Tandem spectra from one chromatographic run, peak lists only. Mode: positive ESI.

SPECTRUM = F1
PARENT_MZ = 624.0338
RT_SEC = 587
#m/z;Height
289.9459;13
331.9582;19
351.9601;17
393.9718;22
413.9792;21
415.9690;24
455.9843;20
457.9797;19
475.9916;26
477.9884;54
540.0052;135
558.0189;47
622.0295;999
624.0306;39
//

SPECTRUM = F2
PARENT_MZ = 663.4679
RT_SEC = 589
#m/z;Height
184.0723;149
219.1224;108
309.1696;105
331.8883;118
343.9463;110
363.7906;152
389.8098;116
398.3475;116
443.7470;122
527.2982;112
545.5930;104
575.2090;110
622.0247;193
663.4644;999
//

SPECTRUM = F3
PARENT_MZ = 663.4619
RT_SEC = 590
#m/z;Height
184.0729;220
233.1238;95
400.2961;97
436.9977;90
466.6834;91
479.3396;100
505.6522;95
515.2928;100
540.0170;91
541.1391;119
555.0914;97
561.0555;92
622.0297;136
663.4617;999
//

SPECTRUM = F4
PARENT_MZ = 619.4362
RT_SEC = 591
#m/z;Height
290.9264;116
331.9545;111
351.9573;154
352.9456;114
393.9702;147
413.9746;193
455.9894;295
456.9841;108
475.9934;245
477.9861;290
540.0070;999
541.0082;119
558.0150;345
619.4380;598
//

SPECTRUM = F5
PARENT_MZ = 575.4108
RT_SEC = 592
#m/z;Height
102.0700;53
190.9982;56
242.0876;52
281.9448;59
314.9070;60
333.3510;49
333.3946;49
376.4136;58
382.8546;69
404.8645;59
405.9183;53
423.1960;49
455.4955;66
575.4116;999
//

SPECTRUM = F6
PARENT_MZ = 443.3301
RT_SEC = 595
#m/z;Height
172.9513;95
204.9727;103
239.7707;81
261.0302;75
284.0977;76
287.9550;88
296.8748;82
317.0120;86
334.9627;75
336.1147;83
336.8835;75
343.1092;78
392.1789;75
443.3343;999
//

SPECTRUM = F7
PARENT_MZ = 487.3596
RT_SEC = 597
#m/z;Height
168.9584;34
178.0291;26
197.9922;23
199.0299;20
220.9380;20
224.9765;36
233.0692;20
290.9211;20
322.7893;20
342.8694;21
352.0246;21
378.8580;21
415.1867;29
487.3603;999
//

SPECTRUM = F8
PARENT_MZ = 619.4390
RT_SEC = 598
#m/z;Height
289.9420;72
291.9417;91
331.9532;154
353.9553;75
393.9719;251
413.9766;182
455.9852;223
457.9847;108
475.9924;291
477.9873;291
478.9914;75
540.0060;999
558.0156;378
619.4362;265
//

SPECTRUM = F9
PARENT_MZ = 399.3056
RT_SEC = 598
#m/z;Height
115.9635;76
117.9587;76
119.9498;60
131.9763;95
165.9541;55
186.9627;69
191.0175;62
229.9211;100
336.8559;62
373.9619;70
375.9632;116
393.9676;55
397.7003;54
399.3064;999
//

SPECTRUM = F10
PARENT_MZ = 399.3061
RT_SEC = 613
#m/z;Height
117.9595;94
163.1077;62
198.9008;63
220.9320;62
246.9362;66
267.9372;165
268.9807;62
311.3039;68
311.9449;109
317.1254;74
319.1986;68
331.9560;73
373.9594;86
399.3055;999
//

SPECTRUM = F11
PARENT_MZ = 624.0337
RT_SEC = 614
#m/z;Height
289.9455;20
331.9523;16
351.9574;26
393.9708;32
413.9772;18
415.9719;25
455.9881;36
475.9926;39
477.9907;50
540.0065;170
541.0111;22
558.0195;61
622.0292;999
624.0325;42
//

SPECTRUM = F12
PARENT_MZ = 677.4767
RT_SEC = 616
#m/z;Height
144.0753;334
166.0875;110
184.0732;795
186.0875;122
233.0814;115
300.9213;111
387.0136;110
464.5322;137
505.0798;129
514.7918;108
515.0944;110
515.6772;106
565.9598;106
677.4758;999
//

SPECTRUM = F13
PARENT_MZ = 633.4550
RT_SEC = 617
#m/z;Height
151.0790;89
310.0207;91
356.8434;91
393.2123;107
430.9490;96
431.0515;99
483.1646;116
484.2020;93
512.2346;109
518.4877;92
555.5305;105
569.2267;109
605.8812;96
633.4505;999
//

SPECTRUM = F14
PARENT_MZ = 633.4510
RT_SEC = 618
#m/z;Height
112.9859;76
133.0922;84
152.0518;83
238.8625;83
371.9326;74
404.0921;78
493.3817;74
513.5057;84
526.1473;78
537.5989;77
540.1168;74
550.6860;87
581.4666;74
633.4515;999
//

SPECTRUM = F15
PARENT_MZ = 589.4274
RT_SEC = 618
#m/z;Height
147.0431;71
226.1782;71
261.7801;73
352.1556;74
358.7030;68
370.8396;68
409.8939;75
449.4503;72
454.7145;69
473.2115;69
497.6778;68
547.2074;83
578.9210;73
589.4265;999
//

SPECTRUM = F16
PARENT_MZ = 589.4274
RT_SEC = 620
#m/z;Height
133.0777;70
259.1270;77
264.0843;67
292.9308;70
324.9048;67
330.7762;78
330.8341;70
432.0735;83
435.8505;84
451.2030;83
457.1367;72
509.2271;72
517.8579;80
589.4271;999
//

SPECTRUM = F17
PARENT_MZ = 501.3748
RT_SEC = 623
#m/z;Height
186.9653;75
194.9321;37
224.9465;42
315.1754;37
320.0773;39
326.1195;37
334.0526;53
389.3343;38
410.1676;37
467.2453;44
472.0645;42
473.2544;39
480.3987;40
501.3752;999
//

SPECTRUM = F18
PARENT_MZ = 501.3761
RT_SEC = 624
#m/z;Height
146.0649;41
197.9868;36
203.0001;34
252.9996;39
313.2071;37
325.0064;39
372.9889;46
381.0538;36
386.9153;35
388.2397;35
395.9400;39
479.1394;38
498.2625;39
501.3734;999
//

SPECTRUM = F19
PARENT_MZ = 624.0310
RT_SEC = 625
#m/z;Height
289.9402;14
331.9533;21
391.9720;18
393.9725;30
415.9722;27
455.9919;25
457.9775;14
475.9931;45
477.9881;56
540.0048;121
541.0091;16
558.0161;37
622.0292;999
624.0311;37
//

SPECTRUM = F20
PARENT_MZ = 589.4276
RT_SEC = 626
#m/z;Height
166.0876;25
188.1075;28
284.8633;24
316.9591;24
323.9921;24
347.8863;24
376.1862;30
404.4044;28
462.0564;27
467.8439;26
476.7207;24
554.0306;24
566.3011;26
589.4282;999
//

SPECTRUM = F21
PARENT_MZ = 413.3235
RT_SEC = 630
#m/z;Height
136.9343;68
192.9616;94
225.9807;66
278.8787;58
295.0739;60
300.0105;60
307.0108;60
313.2037;83
321.1965;66
331.2163;128
349.3340;68
355.2135;79
375.0519;63
413.3240;999
//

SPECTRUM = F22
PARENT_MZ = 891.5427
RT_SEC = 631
#m/z;Height
119.0825;71
124.9697;85
155.0977;77
214.1252;71
341.2967;103
427.9218;71
566.2723;74
609.4036;72
627.5164;105
628.5510;150
647.6791;72
716.9713;77
808.8129;77
891.5423;999
//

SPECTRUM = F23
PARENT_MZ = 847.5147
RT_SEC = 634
#m/z;Height
184.0745;43
360.0007;35
369.2200;28
402.0262;30
440.4954;28
479.4966;32
502.7163;28
505.2407;35
562.9335;29
564.7813;29
611.7742;29
622.0278;47
709.3948;29
847.5155;999
//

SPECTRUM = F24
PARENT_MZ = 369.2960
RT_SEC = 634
#m/z;Height
122.9709;129
162.0039;137
184.0001;150
187.0008;146
204.8958;158
251.9497;125
263.8740;129
268.9970;125
288.9893;125
297.7327;129
298.0006;162
298.3408;131
301.7883;139
369.2956;999
//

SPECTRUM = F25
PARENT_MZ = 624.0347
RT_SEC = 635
#m/z;Height
269.9410;17
331.9525;25
393.9688;28
413.9786;28
415.9703;22
455.9837;25
475.9935;34
477.9877;50
540.0064;115
541.0117;18
558.0110;51
622.0283;999
622.1264;17
624.0341;44
//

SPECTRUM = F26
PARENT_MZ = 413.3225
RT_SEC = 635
#m/z;Height
112.9965;18
208.8432;18
217.1056;29
224.9437;19
245.9115;18
281.9382;19
292.9615;20
293.1783;28
313.2037;23
321.2037;22
376.3181;189
377.3182;84
388.0515;18
413.3211;999
//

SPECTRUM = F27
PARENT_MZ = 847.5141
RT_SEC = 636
#m/z;Height
110.0729;34
120.0786;37
129.1000;54
165.1066;34
447.2253;38
522.1149;34
556.6239;33
588.6827;38
648.0239;34
661.6048;34
697.6838;48
708.2213;36
718.1869;34
847.5173;999
//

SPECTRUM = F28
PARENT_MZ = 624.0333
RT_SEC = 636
#m/z;Height
329.9570;15
331.9543;18
393.9727;26
395.9657;15
413.9754;18
415.9740;19
455.9893;29
475.9948;26
477.9918;47
540.0063;126
541.0134;20
558.0198;55
622.0303;999
624.0357;33
//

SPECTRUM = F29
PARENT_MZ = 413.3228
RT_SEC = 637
#m/z;Height
173.1582;18
182.9704;20
198.9065;17
217.1059;21
277.0969;17
285.9054;18
293.1785;25
295.1981;17
327.0549;17
341.0808;17
376.3175;133
377.3221;69
378.3069;17
413.3223;999
//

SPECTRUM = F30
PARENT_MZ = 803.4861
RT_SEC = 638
#m/z;Height
117.9537;19
273.1516;20
280.9464;19
365.8786;19
376.3154;44
377.3170;38
412.2994;25
420.9597;22
428.2430;21
462.4585;19
609.8264;20
623.1085;20
638.9015;19
803.4887;999
//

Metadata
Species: Homo sapiens
Mass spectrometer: maXis
Material: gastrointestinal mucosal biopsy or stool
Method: aqueous extract, maXis
Title: Human dataset
Accession: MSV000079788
